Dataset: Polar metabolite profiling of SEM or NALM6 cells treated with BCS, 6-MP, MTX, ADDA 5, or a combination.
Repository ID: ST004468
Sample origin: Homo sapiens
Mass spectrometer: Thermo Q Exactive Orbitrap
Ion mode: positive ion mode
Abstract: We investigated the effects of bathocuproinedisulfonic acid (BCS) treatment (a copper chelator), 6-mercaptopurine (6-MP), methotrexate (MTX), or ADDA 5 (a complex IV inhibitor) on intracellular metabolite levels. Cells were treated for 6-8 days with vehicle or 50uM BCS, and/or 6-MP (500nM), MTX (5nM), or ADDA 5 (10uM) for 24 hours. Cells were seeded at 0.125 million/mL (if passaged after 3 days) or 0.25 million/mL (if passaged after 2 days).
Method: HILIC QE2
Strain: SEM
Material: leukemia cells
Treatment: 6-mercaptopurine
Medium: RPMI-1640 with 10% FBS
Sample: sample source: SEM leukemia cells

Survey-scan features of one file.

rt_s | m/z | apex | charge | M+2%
302 | 453.024 | 2.3e5 | - | -
305 | 101.035 | 1.7e6 | - | -
305 | 111.066 | 1.7e6 | - | -
305 | 100.063 | 1.6e6 | - | -
305 | 139.098 | 1.6e6 | - | -
305 | 76.039 | 1.5e6 | - | -
305 | 115.050 | 1.3e6 | - | -
305 | 86.079 | 1.3e6 | - | -
305 | 112.051 | 1.3e6 | - | -
305 | 126.066 | 1.2e6 | - | -
305 | 107.060 | 1.0e6 | - | -
305 | 124.051 | 9.9e5 | - | -
305 | 100.087 | 9.0e5 | - | -
305 | 99.092 | 6.2e5 | - | -
305 | 158.092 | 5.9e5 | - | -
305 | 96.056 | 5.2e5 | - | -
305 | 144.077 | 4.5e5 | - | -
305 | 206.104 | 4.4e5 | - | -
305 | 96.068 | 4.1e5 | - | -
305 | 206.140 | 2.3e5 | - | -
305 | 187.098 | 2.1e5 | - | -
305 | 233.151 | 2.0e5 | - | -
307 | 118.065 | 2.8e5 | - | -
307 | 124.063 | 1.8e5 | - | -
307 | 169.061 | 1.6e5 | - | -
308 | 544.033 | 2.5e5 | - | -
308 | 182.045 | 1.8e5 | - | -
310 | 157.061 | 1.0e6 | - | -
310 | 243.097 | 2.8e5 | - | -
311 | 202.071 | 1.0e6 | - | -
311 | 138.055 | 9.9e5 | - | -
311 | 150.055 | 3.4e5 | - | -
311 | 438.060 | 3.1e5 | - | -
312 | 99.079 | 1.6e6 | - | -
312 | 139.074 | 1.3e6 | - | -
312 | 99.068 | 5.3e5 | - | -
312 | 122.060 | 2.4e5 | - | -
312 | 210.135 | 1.6e5 | - | -
314 | 192.124 | 9.5e5 | - | -
314 | 194.104 | 5.8e5 | - | -
314 | 208.119 | 5.4e5 | - | -
314 | 120.056 | 3.9e5 | - | -
314 | 194.140 | 3.7e5 | - | -
314 | 231.135 | 3.6e5 | - | -
314 | 211.054 | 2.7e5 | - | -
314 | 152.118 | 2.7e5 | - | -
314 | 137.090 | 1.9e5 | - | -
314 | 247.130 | 1.8e5 | - | -
314 | 234.098 | 1.7e5 | - | -
315 | 154.097 | 1.4e6 | - | -
315 | 155.093 | 1.1e6 | - | -
315 | 102.066 | 9.2e5 | - | -
315 | 115.087 | 9.1e5 | - | -
315 | 117.066 | 9.1e5 | - | -
315 | 127.087 | 9.1e5 | - | -
315 | 74.096 | 9.0e5 | - | -
315 | 150.103 | 8.6e5 | - | -
315 | 128.082 | 8.3e5 | - | -
315 | 114.066 | 8.0e5 | - | -
315 | 169.108 | 7.8e5 | - | -
315 | 131.082 | 7.4e5 | - | -
315 | 177.113 | 6.5e5 | - | -
315 | 170.092 | 6.4e5 | - | -
315 | 75.055 | 6.1e5 | - | -
315 | 116.082 | 5.9e5 | - | -
315 | 130.098 | 5.9e5 | - | -
315 | 287.015 | 5.4e5 | - | -
315 | 164.082 | 5.4e5 | - | -
315 | 141.077 | 5.2e5 | - | -
315 | 179.082 | 5.1e5 | - | -
315 | 89.071 | 4.8e5 | - | -
315 | 100.051 | 4.8e5 | - | -
315 | 209.056 | 4.1e5 | - | -
315 | 145.097 | 4.1e5 | - | -
315 | 183.124 | 4.1e5 | - | -
315 | 184.108 | 3.9e5 | - | -
315 | 424.026 | 3.7e5 | - | -
315 | 108.056 | 3.4e5 | - | -
315 | 298.049 | 3.3e5 | - | -
315 | 185.103 | 3.0e5 | - | -
315 | 114.103 | 2.9e5 | - | -
315 | 195.124 | 2.9e5 | - | -
315 | 222.135 | 2.8e5 | - | -
315 | 242.067 | 2.8e5 | - | -
315 | 219.135 | 2.8e5 | - | -
315 | 146.092 | 2.7e5 | - | -
315 | 152.101 | 2.6e5 | - | -
315 | 232.119 | 2.6e5 | - | -
315 | 102.128 | 2.6e5 | - | -
315 | 300.064 | 2.5e5 | - | -
315 | 268.075 | 2.5e5 | - | -
315 | 147.076 | 2.5e5 | - | -
315 | 181.072 | 2.4e5 | - | -
315 | 157.097 | 2.3e5 | - | -
315 | 297.064 | 2.2e5 | - | -
315 | 323.080 | 2.0e5 | - | -
315 | 236.114 | 2.0e5 | - | -
315 | 225.033 | 1.9e5 | - | -
315 | 113.082 | 1.9e5 | - | -
315 | 235.130 | 1.9e5 | - | -
315 | 209.092 | 1.9e5 | - | -
315 | 113.107 | 1.8e5 | - | -
315 | 252.098 | 1.8e5 | - | -
315 | 326.091 | 1.8e5 | - | -
315 | 225.098 | 1.8e5 | - | -
315 | 205.120 | 1.7e5 | - | -
315 | 174.088 | 1.7e5 | - | -
315 | 141.102 | 1.7e5 | - | -
315 | 256.040 | 1.7e5 | - | -
315 | 132.077 | 1.6e5 | - | -
315 | 250.130 | 1.6e5 | - | -
315 | 98.060 | 1.6e5 | - | -
315 | 71.060 | 1.5e5 | - | -
317 | 182.092 | 4.2e5 | - | -
317 | 156.113 | 3.0e5 | - | -
317 | 162.090 | 1.7e5 | - | -
318 | 112.095 | 1.6e5 | - | -
318 | 434.935 | 1.5e5 | - | -
320 | 155.081 | 1.6e6 | - | -
320 | 152.082 | 9.9e5 | - | -
320 | 134.071 | 8.0e5 | - | -
320 | 139.087 | 5.9e5 | - | -
320 | 72.068 | 4.4e5 | - | -
320 | 414.034 | 4.3e5 | - | -
320 | 348.994 | 3.9e5 | - | -
320 | 243.061 | 3.9e5 | - | -
320 | 395.994 | 3.4e5 | - | -
320 | 280.075 | 3.2e5 | - | -
320 | 493.048 | 2.7e5 | - | -
320 | 212.037 | 2.4e5 | - | -
320 | 124.124 | 2.3e5 | - | -
320 | 377.984 | 2.2e5 | - | -
320 | 225.087 | 2.2e5 | - | -
320 | 334.060 | 2.1e5 | - | -
320 | 159.067 | 1.7e5 | - | -
320 | 248.114 | 1.7e5 | - | -
320 | 378.075 | 1.7e5 | - | -
323 | 125.093 | 1.9e5 | - | -
323 | 243.043 | 1.8e5 | - | -
324 | 129.066 | 1.6e6 | 1 | -
325 | 92.110 | 1.5e6 | - | -
327 | 243.023 | 3.1e5 | - | -
327 | 135.080 | 2.1e5 | - | -
327 | 179.027 | 1.8e5 | - | -
328 | 156.077 | 1.7e6 | - | -
328 | 165.077 | 1.3e6 | - | -
328 | 225.069 | 1.2e6 | - | -
328 | 294.054 | 1.2e6 | - | -
328 | 82.053 | 1.1e6 | - | -
328 | 193.109 | 8.8e5 | - | -
328 | 175.098 | 8.7e5 | - | -
328 | 86.079 | 8.3e5 | - | -
328 | 209.103 | 6.3e5 | - | -
328 | 97.064 | 6.3e5 | - | -
328 | 191.093 | 6.2e5 | - | -
328 | 168.113 | 5.7e5 | - | -
328 | 267.043 | 5.1e5 | - | -
328 | 181.991 | 5.0e5 | - | -
328 | 195.088 | 5.0e5 | - | -
328 | 150.066 | 4.9e5 | - | -
328 | 99.068 | 4.6e5 | - | -
328 | 96.056 | 4.2e5 | - | -
328 | 269.059 | 4.2e5 | - | -
328 | 438.042 | 4.1e5 | - | -
328 | 205.108 | 4.0e5 | - | -
328 | 111.079 | 4.0e5 | - | -
328 | 226.017 | 4.0e5 | - | -
328 | 130.159 | 3.8e5 | - | -
328 | 209.092 | 3.7e5 | - | -
328 | 207.088 | 3.3e5 | - | -
328 | 321.065 | 3.2e5 | - | -
328 | 124.095 | 3.1e5 | - | -
328 | 96.068 | 3.1e5 | - | -
328 | 295.049 | 3.0e5 | - | -
328 | 266.023 | 3.0e5 | - | -
328 | 211.119 | 3.0e5 | - | -
328 | 172.072 | 2.9e5 | - | -
328 | 477.016 | 2.9e5 | - | -
328 | 180.077 | 2.9e5 | - | -
328 | 200.176 | 2.7e5 | - | -
328 | 296.069 | 2.6e5 | - | -
328 | 219.124 | 2.6e5 | - | -
328 | 467.032 | 2.5e5 | - | -
328 | 234.135 | 2.5e5 | - | -
328 | 200.001 | 2.4e5 | - | -
328 | 259.130 | 2.4e5 | - | -
328 | 298.085 | 2.4e5 | - | -
328 | 135.080 | 2.4e5 | - | -
328 | 181.061 | 2.3e5 | - | -
328 | 280.039 | 2.2e5 | - | -
328 | 151.061 | 2.2e5 | - | -
328 | 491.033 | 2.2e5 | - | -
328 | 306.054 | 2.1e5 | - | -
328 | 310.049 | 2.1e5 | - | -
328 | 166.061 | 2.1e5 | - | -
328 | 208.108 | 2.1e5 | - | -
328 | 176.082 | 2.0e5 | - | -
328 | 480.035 | 2.0e5 | - | -
328 | 200.184 | 1.9e5 | - | -
328 | 263.125 | 1.8e5 | - | -
328 | 133.076 | 1.8e5 | - | -
328 | 200.103 | 1.7e5 | - | -
328 | 126.087 | 1.7e5 | - | -
328 | 333.065 | 1.7e5 | - | -
328 | 155.045 | 1.6e5 | - | -
330 | 414.034 | 4.5e5 | - | -
331 | 104.071 | 4.7e5 | - | -
331 | 138.116 | 2.8e5 | - | -
331 | 396.979 | 2.0e5 | - | -
333 | 156.011 | 2.6e5 | - | -
333 | 395.971 | 1.5e5 | - | -
334 | 188.055 | 2.4e5 | - | -
334 | 133.079 | 1.9e5 | - | -
336 | 452.021 | 1.3e6 | - | -
336 | 479.032 | 8.3e5 | - | -
336 | 518.044 | 6.2e5 | - | -
336 | 455.032 | 3.7e5 | - | -
336 | 520.059 | 3.1e5 | - | -
336 | 422.011 | 2.7e5 | - | -
336 | 437.021 | 2.5e5 | - | -
336 | 362.973 | 2.3e5 | - | -
336 | 380.984 | 2.2e5 | - | -
337 | 247.092 | 1.9e5 | - | -
339 | 193.090 | 2.3e5 | - | -
340 | 153.077 | 1.8e6 | - | -
340 | 124.082 | 1.7e6 | - | -
340 | 124.083 | 1.5e6 | - | -
340 | 204.123 | 1.1e6 | - | -
340 | 227.048 | 6.4e5 | - | -
340 | 99.068 | 5.0e5 | - | -
340 | 211.071 | 3.8e5 | - | -
340 | 152.034 | 3.0e5 | - | -
340 | 71.060 | 2.2e5 | - | -
340 | 70.065 | 1.9e5 | - | -
340 | 109.063 | 1.7e5 | - | -
341 | 128.118 | 1.7e6 | 1 | -
341 | 139.074 | 1.6e6 | - | -
341 | 119.082 | 1.5e6 | - | -
341 | 111.067 | 1.5e6 | - | -
341 | 82.053 | 1.0e6 | - | -
341 | 107.060 | 8.4e5 | - | -
341 | 98.048 | 8.1e5 | - | -
341 | 124.051 | 7.7e5 | - | -
341 | 97.063 | 5.9e5 | - | -
341 | 72.068 | 4.8e5 | - | -
341 | 96.068 | 4.1e5 | - | -
341 | 149.095 | 3.6e5 | - | -
341 | 168.096 | 2.5e5 | - | -
341 | 126.087 | 1.5e5 | - | -
343 | 184.006 | 4.3e5 | - | -
343 | 337.059 | 1.8e5 | - | -
344 | 243.043 | 1.9e5 | - | -
346 | 112.051 | 1.2e6 | - | -
346 | 108.044 | 2.0e5 | - | -
347 | 96.056 | 3.8e5 | - | -
347 | 380.964 | 3.1e5 | - | -
347 | 354.987 | 1.9e5 | - | -
349 | 353.116 | 1.0e6 | 1 | -
349 | 336.023 | 4.8e5 | - | -
349 | 114.103 | 4.3e5 | - | -
349 | 211.054 | 3.9e5 | - | -
349 | 133.061 | 3.6e5 | - | -
349 | 308.069 | 3.5e5 | - | -
349 | 182.104 | 3.5e5 | - | -
349 | 154.061 | 3.4e5 | - | -
349 | 266.059 | 2.8e5 | - | -
349 | 184.072 | 2.6e5 | - | -
349 | 219.124 | 2.5e5 | - | -
349 | 217.108 | 2.3e5 | - | -
349 | 259.130 | 2.3e5 | - | -
349 | 398.976 | 2.2e5 | - | -
349 | 235.119 | 2.2e5 | - | -
349 | 238.082 | 1.9e5 | - | -
349 | 197.092 | 1.8e5 | - | -
350 | 74.096 | 1.7e6 | - | -
350 | 138.103 | 1.7e6 | - | -
350 | 126.066 | 1.7e6 | - | -
350 | 165.113 | 1.7e6 | - | -
350 | 125.071 | 1.7e6 | - | -
350 | 170.092 | 1.6e6 | - | -
350 | 156.077 | 1.6e6 | - | -
350 | 115.087 | 1.6e6 | - | -
350 | 181.108 | 1.6e6 | - | -
350 | 102.066 | 1.5e6 | - | -
350 | 138.066 | 1.5e6 | - | -
350 | 139.098 | 1.5e6 | - | -
350 | 131.082 | 1.4e6 | - | -
350 | 150.103 | 1.4e6 | - | -
350 | 193.108 | 1.4e6 | - | -
350 | 169.108 | 1.4e6 | - | -
350 | 128.082 | 1.4e6 | - | -
350 | 190.109 | 1.3e6 | - | -
350 | 192.124 | 1.2e6 | - | -
350 | 145.097 | 1.1e6 | - | -
350 | 168.113 | 1.1e6 | - | -
350 | 197.103 | 1.1e6 | - | -
350 | 175.098 | 1.0e6 | - | -
350 | 130.098 | 1.0e6 | - | -
350 | 114.066 | 1.0e6 | - | -
350 | 86.060 | 1.0e6 | - | -
350 | 165.077 | 1.0e6 | - | -
350 | 87.055 | 9.8e5 | - | -
350 | 177.113 | 9.8e5 | - | -
350 | 208.119 | 9.7e5 | - | -
350 | 89.071 | 9.6e5 | - | -
350 | 148.087 | 9.4e5 | - | -
350 | 164.082 | 9.2e5 | - | -
350 | 116.082 | 9.1e5 | - | -
350 | 95.060 | 9.0e5 | - | -
350 | 129.066 | 8.8e5 | - | -
350 | 164.093 | 8.7e5 | - | -
350 | 220.119 | 8.5e5 | - | -
350 | 158.092 | 8.1e5 | - | -
350 | 168.077 | 8.0e5 | - | -
350 | 184.108 | 8.0e5 | - | -
350 | 144.077 | 8.0e5 | - | -
350 | 100.051 | 7.8e5 | - | -
350 | 183.088 | 7.8e5 | - | -
350 | 143.082 | 7.8e5 | - | -
350 | 141.077 | 7.7e5 | - | -
350 | 99.092 | 7.7e5 | - | -
350 | 194.104 | 7.6e5 | - | -
350 | 142.061 | 7.6e5 | - | -
350 | 206.104 | 7.6e5 | - | -
350 | 176.093 | 7.2e5 | - | -
350 | 75.055 | 7.1e5 | - | -
350 | 209.103 | 7.0e5 | - | -
350 | 182.092 | 7.0e5 | - | -
350 | 109.076 | 6.9e5 | - | -
350 | 191.093 | 6.8e5 | - | -
350 | 189.114 | 6.6e5 | - | -
350 | 84.056 | 6.0e5 | - | -
350 | 195.088 | 6.0e5 | - | -
350 | 218.104 | 5.9e5 | - | -
350 | 205.108 | 5.8e5 | - | -
350 | 282.054 | 5.8e5 | - | -
350 | 129.102 | 5.8e5 | - | -
350 | 367.005 | 5.8e5 | - | -
350 | 183.124 | 5.8e5 | - | -
350 | 123.067 | 5.5e5 | - | -
350 | 172.108 | 5.5e5 | - | -
350 | 232.119 | 5.3e5 | - | -
350 | 207.124 | 5.2e5 | - | -
350 | 146.092 | 5.2e5 | - | -
350 | 144.113 | 5.2e5 | - | -
350 | 211.119 | 5.0e5 | - | -
350 | 216.124 | 4.8e5 | - | -
350 | 141.102 | 4.8e5 | - | -
350 | 195.124 | 4.8e5 | - | -
350 | 156.113 | 4.7e5 | - | -
350 | 178.098 | 4.6e5 | - | -
350 | 108.056 | 4.6e5 | - | -
350 | 167.129 | 4.6e5 | - | -
350 | 180.096 | 4.5e5 | - | -
350 | 150.066 | 4.5e5 | - | -
350 | 157.097 | 4.3e5 | - | -
350 | 180.113 | 4.3e5 | - | -
350 | 127.050 | 4.3e5 | - | -
350 | 130.061 | 4.3e5 | - | -
350 | 117.102 | 4.3e5 | - | -
350 | 233.114 | 4.2e5 | - | -
350 | 177.077 | 4.1e5 | - | -
350 | 171.088 | 4.1e5 | - | -
350 | 200.103 | 4.1e5 | - | -
350 | 223.119 | 4.0e5 | - | -
350 | 196.108 | 3.9e5 | - | -
350 | 98.060 | 3.9e5 | - | -
350 | 236.114 | 3.9e5 | - | -
350 | 169.072 | 3.9e5 | - | -
350 | 185.103 | 3.8e5 | - | -
350 | 222.135 | 3.8e5 | - | -
350 | 229.119 | 3.7e5 | - | -
350 | 199.119 | 3.7e5 | - | -
350 | 224.114 | 3.7e5 | - | -
350 | 186.087 | 3.7e5 | - | -
350 | 213.098 | 3.6e5 | - | -
350 | 187.098 | 3.6e5 | - | -
350 | 103.050 | 3.6e5 | - | -
350 | 231.135 | 3.6e5 | - | -
350 | 114.055 | 3.5e5 | - | -
350 | 180.077 | 3.5e5 | - | -
350 | 152.118 | 3.5e5 | - | -
350 | 140.118 | 3.5e5 | - | -
350 | 100.039 | 3.4e5 | - | -
350 | 194.092 | 3.3e5 | - | -
350 | 221.103 | 3.3e5 | - | -
350 | 174.088 | 3.3e5 | - | -
350 | 121.076 | 3.3e5 | - | -
350 | 247.130 | 3.2e5 | - | -
350 | 217.119 | 3.2e5 | - | -
350 | 191.129 | 3.1e5 | - | -
350 | 181.072 | 3.1e5 | - | -
350 | 206.140 | 3.1e5 | - | -
350 | 139.061 | 3.0e5 | - | -
350 | 179.129 | 3.0e5 | - | -
350 | 172.072 | 2.9e5 | - | -
350 | 198.087 | 2.9e5 | - | -
350 | 180.088 | 2.9e5 | - | -
350 | 180.124 | 2.8e5 | - | -
350 | 100.076 | 2.8e5 | - | -
